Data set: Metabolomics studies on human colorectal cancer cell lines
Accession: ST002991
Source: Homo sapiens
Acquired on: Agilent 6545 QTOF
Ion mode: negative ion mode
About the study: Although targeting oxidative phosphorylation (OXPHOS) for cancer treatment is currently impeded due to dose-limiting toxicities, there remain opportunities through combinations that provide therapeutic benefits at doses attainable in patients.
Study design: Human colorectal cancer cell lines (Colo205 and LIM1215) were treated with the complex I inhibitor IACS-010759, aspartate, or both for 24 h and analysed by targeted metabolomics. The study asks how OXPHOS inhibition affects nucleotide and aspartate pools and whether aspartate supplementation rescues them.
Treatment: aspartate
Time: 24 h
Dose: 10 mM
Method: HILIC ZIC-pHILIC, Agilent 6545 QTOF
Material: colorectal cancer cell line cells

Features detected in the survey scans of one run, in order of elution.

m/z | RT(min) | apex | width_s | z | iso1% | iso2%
189.032 | 4.51 | 2.2e3 | 44 | - | - | -
197.082 | 4.51 | 2.1e3 | 11 | - | - | -
112.986 | 4.51 | 2.0e3 | 6 | - | - | -
514.672 | 4.51 | 2.0e3 | 9 | - | - | -
189.113 | 4.52 | 7.9e3 | 5 | - | - | -
526.348 | 4.52 | 4.6e3 | 4 | 1 | 34 | -
746.544 | 4.52 | 3.5e3 | 6 | - | - | -
227.092 | 4.52 | 3.2e3 | 22 | - | - | -
115.076 | 4.52 | 3.1e3 | 7 | - | - | -
87.008 | 4.52 | 2.7e3 | 69 | - | - | -
243.088 | 4.52 | 2.0e3 | 13 | - | - | -
175.113 | 4.52 | 2.0e3 | 6 | - | - | -
301.188 | 4.52 | 2.0e3 | 4 | - | - | -
303.164 | 4.53 | 9.1e3 | 5 | - | - | -
129.055 | 4.53 | 7.2e3 | 6 | - | - | -
120.053 | 4.53 | 7.2e3 | 24 | - | - | -
197.154 | 4.53 | 5.3e3 | 4 | - | - | -
175.097 | 4.53 | 3.6e3 | 12 | - | - | -
129.070 | 4.53 | 3.3e3 | 7 | - | - | -
187.097 | 4.53 | 3.2e3 | 8 | - | - | -
205.108 | 4.53 | 2.9e3 | 5 | - | - | -
257.173 | 4.53 | 2.9e3 | 4 | - | - | -
258.135 | 4.53 | 2.8e3 | 9 | - | - | -
201.076 | 4.53 | 2.5e3 | 22 | - | - | -
329.157 | 4.53 | 2.4e3 | 5 | - | - | -
433.067 | 4.53 | 2.3e3 | 27 | - | - | -
230.158 | 4.53 | 2.2e3 | 3 | - | - | -
199.061 | 4.53 | 2.1e3 | 12 | - | - | -
274.165 | 4.53 | 2.0e3 | 7 | - | - | -
202.108 | 4.54 | 8.3e3 | 4 | - | - | -
337.150 | 4.54 | 7.0e3 | 4 | - | - | -
236.096 | 4.54 | 5.9e3 | 3 | - | - | -
202.126 | 4.54 | 4.0e3 | 3 | - | - | -
301.164 | 4.54 | 3.7e3 | 6 | - | - | -
213.076 | 4.54 | 3.7e3 | 6 | - | - | -
230.139 | 4.54 | 3.5e3 | 4 | - | - | -
243.123 | 4.54 | 3.4e3 | 14 | - | - | -
273.132 | 4.54 | 3.4e3 | 9 | - | - | -
257.138 | 4.54 | 3.2e3 | 39 | - | - | -
261.133 | 4.54 | 3.2e3 | 3 | - | - | -
